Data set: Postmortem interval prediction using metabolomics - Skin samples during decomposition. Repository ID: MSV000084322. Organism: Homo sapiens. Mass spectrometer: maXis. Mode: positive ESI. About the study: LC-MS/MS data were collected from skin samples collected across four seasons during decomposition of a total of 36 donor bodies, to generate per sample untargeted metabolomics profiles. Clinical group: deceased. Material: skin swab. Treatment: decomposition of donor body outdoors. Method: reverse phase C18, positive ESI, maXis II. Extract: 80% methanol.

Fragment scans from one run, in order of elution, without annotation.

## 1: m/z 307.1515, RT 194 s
dominant (>50%) at m/z 101.046,119.088,160.121,181.122,200.147,205.149,221.101,227.163,253.159,287.142,289.170,291.164,296.130,305.136.

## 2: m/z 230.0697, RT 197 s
dominant (>50%) at m/z 105.038,149.062,197.016,215.022.
major (15-50%) at m/z 95.049,111.046,160.976,160.997,171.091,207.059,211.129,212.112,213.069,225.070.

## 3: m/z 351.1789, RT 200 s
dominant (>50%) at m/z 351.177.
minor (4-15%) at m/z 105.037,196.097,213.125,222.096,233.069,244.037,267.003,274.147,292.133,299.150,333.115,333.154,349.169.

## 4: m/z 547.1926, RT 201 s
dominant (>50%) at m/z 337.105.
major (15-50%) at m/z 233.080,338.110.
minor (4-15%) at m/z 181.059,231.098,263.096,303.095,305.136,335.190,337.167,339.109.
trace (<4%) at m/z 251.089,299.142,307.154.

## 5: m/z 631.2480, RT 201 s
dominant (>50%) at m/z 181.053.
major (15-50%) at m/z 97.064,199.054,217.122,253.138,289.165,317.139,321.165,343.102,365.112,365.152,367.220,409.237,596.137.

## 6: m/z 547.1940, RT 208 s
dominant (>50%) at m/z 337.106.
major (15-50%) at m/z 233.074,338.113.
minor (4-15%) at m/z 239.113,261.140,283.122,335.184,337.040,339.122.
trace (<4%) at m/z 179.063,267.170,311.113,337.250,365.146.

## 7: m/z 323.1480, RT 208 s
dominant (>50%) at m/z 323.150.
minor (4-15%) at m/z 99.051,122.048,126.057,136.072,149.134,175.115,177.171,183.098,209.130,245.093,247.241,288.164,321.165.

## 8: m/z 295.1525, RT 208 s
dominant (>50%) at m/z 295.155.
minor (4-15%) at m/z 91.056,99.034,139.051,147.120,208.051,209.047,211.038,237.138,273.070,276.187,279.207,293.104,293.173.

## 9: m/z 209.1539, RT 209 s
dominant (>50%) at m/z 99.045,209.151.
major (15-50%) at m/z 91.032,105.032,107.083,125.059,127.081,149.063,151.119,153.090,163.128,173.123,191.149,195.143.

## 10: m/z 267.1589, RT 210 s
dominant (>50%) at m/z 267.156.
minor (4-15%) at m/z 86.070,95.862,149.097,150.067,165.127,169.063,178.139,192.074,205.088,249.096,251.130,263.084,265.130.

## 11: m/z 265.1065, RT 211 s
dominant (>50%) at m/z 123.047,161.091,183.087,198.101,199.153,201.126,207.104,223.133,234.052,239.127,240.953,247.129,248.121,263.114.

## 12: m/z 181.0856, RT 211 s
dominant (>50%) at m/z 105.036,123.046,181.082.
major (15-50%) at m/z 113.062,133.099,137.126,175.990.
minor (4-15%) at m/z 141.961.

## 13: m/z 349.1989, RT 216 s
dominant (>50%) at m/z 349.201.
minor (4-15%) at m/z 97.054,105.072,111.001,205.117,237.093,313.163,333.194,346.982,347.142.
trace (<4%) at m/z 107.089,154.103,167.102,183.100.

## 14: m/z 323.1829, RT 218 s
dominant (>50%) at m/z 307.183,323.184.
major (15-50%) at m/z 173.055,173.094,178.096,204.114,217.025,258.221,277.138,289.152,305.188,305.233,321.052,321.146.

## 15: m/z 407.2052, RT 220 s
dominant (>50%) at m/z 407.206.
major (15-50%) at m/z 251.128,405.202.
minor (4-15%) at m/z 125.099,160.990,177.095,181.086,184.091,233.119,249.098,269.000,293.120,389.215,391.075.

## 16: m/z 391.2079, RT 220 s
dominant (>50%) at m/z 391.206.
major (15-50%) at m/z 389.188,389.257.
minor (4-15%) at m/z 120.079,141.059,149.026,183.106,201.129,203.085,218.150,235.099,259.061,343.113,371.202.

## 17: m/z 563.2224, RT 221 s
dominant (>50%) at m/z 337.106.
major (15-50%) at m/z 249.111,338.112.
minor (4-15%) at m/z 249.153,251.127,295.140,335.182,336.207,337.054,337.164,339.222,365.140,547.286,561.252.

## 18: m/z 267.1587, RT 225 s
dominant (>50%) at m/z 267.156.
major (15-50%) at m/z 99.033,191.105,250.158.
minor (4-15%) at m/z 128.065,183.100,185.128,191.132,231.150,233.107,235.021,238.001,243.052,251.161.

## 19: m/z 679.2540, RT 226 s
dominant (>50%) at m/z 365.137.
major (15-50%) at m/z 337.105,366.133.
minor (4-15%) at m/z 335.180,337.041,338.101,363.145,365.084,367.148,367.213.
trace (<4%) at m/z 336.198,351.221.

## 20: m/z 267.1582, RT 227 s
dominant (>50%) at m/z 99.040,111.073,121.104,134.050,161.133,163.982,165.048,184.103,189.124,191.102,209.122,249.141,251.119,265.256.

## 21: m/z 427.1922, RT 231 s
dominant (>50%) at m/z 427.189.
minor (4-15%) at m/z 151.095,159.106,165.088,179.139,183.100,203.115,213.128,349.170,391.174,391.244,412.151,425.185,425.232.

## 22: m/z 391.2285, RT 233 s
dominant (>50%) at m/z 217.149,245.137,373.230.
major (15-50%) at m/z 157.092,212.148,213.116,231.126,335.244,355.209,373.188,374.211,389.124,389.192.
minor (4-15%) at m/z 111.078.

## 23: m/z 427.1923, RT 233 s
dominant (>50%) at m/z 427.194.
major (15-50%) at m/z 425.218.
minor (4-15%) at m/z 153.058,195.139,207.113,219.135,232.134,245.142,311.175,391.220,409.198,409.245,425.164,425.279.

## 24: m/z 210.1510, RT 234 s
dominant (>50%) at m/z 149.062.
minor (4-15%) at m/z 85.065,97.059,99.029,101.056,107.073,123.067,135.122,137.099,149.131,151.110,176.104,192.105,193.105.

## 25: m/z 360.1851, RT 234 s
dominant (>50%) at m/z 163.075.
major (15-50%) at m/z 110.095,165.074,184.121,216.092,223.137,235.100,305.163.
minor (4-15%) at m/z 105.022,151.109,195.104,219.037,233.148,237.155.

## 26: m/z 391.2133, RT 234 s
dominant (>50%) at m/z 391.211.
major (15-50%) at m/z 373.205,373.230,389.186.
minor (4-15%) at m/z 173.081,203.130,204.137,217.141,231.122,245.137,291.202,347.118,374.210,389.142.

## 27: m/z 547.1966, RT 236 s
dominant (>50%) at m/z 337.107.
major (15-50%) at m/z 233.084,338.104.
minor (4-15%) at m/z 227.097,261.114,262.108,308.156,323.137,334.166,348.154,398.215,429.197,531.331,545.246.

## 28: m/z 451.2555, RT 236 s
dominant (>50%) at m/z 449.217.
major (15-50%) at m/z 156.054,163.079,167.066,177.082,207.114,247.073,259.013,333.120,351.092,397.225,431.230,433.204,449.177.

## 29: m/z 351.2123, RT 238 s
dominant (>50%) at m/z 349.202,351.211.
minor (4-15%) at m/z 133.062,155.060,165.113,175.140,182.085,203.076,203.120,209.026,209.096,225.087,290.157,333.179.

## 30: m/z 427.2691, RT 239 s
dominant (>50%) at m/z 427.271.
minor (4-15%) at m/z 115.025,165.089,213.095,221.121,245.044,255.020,261.153,270.132,331.199,393.231,394.191,409.172,425.227.
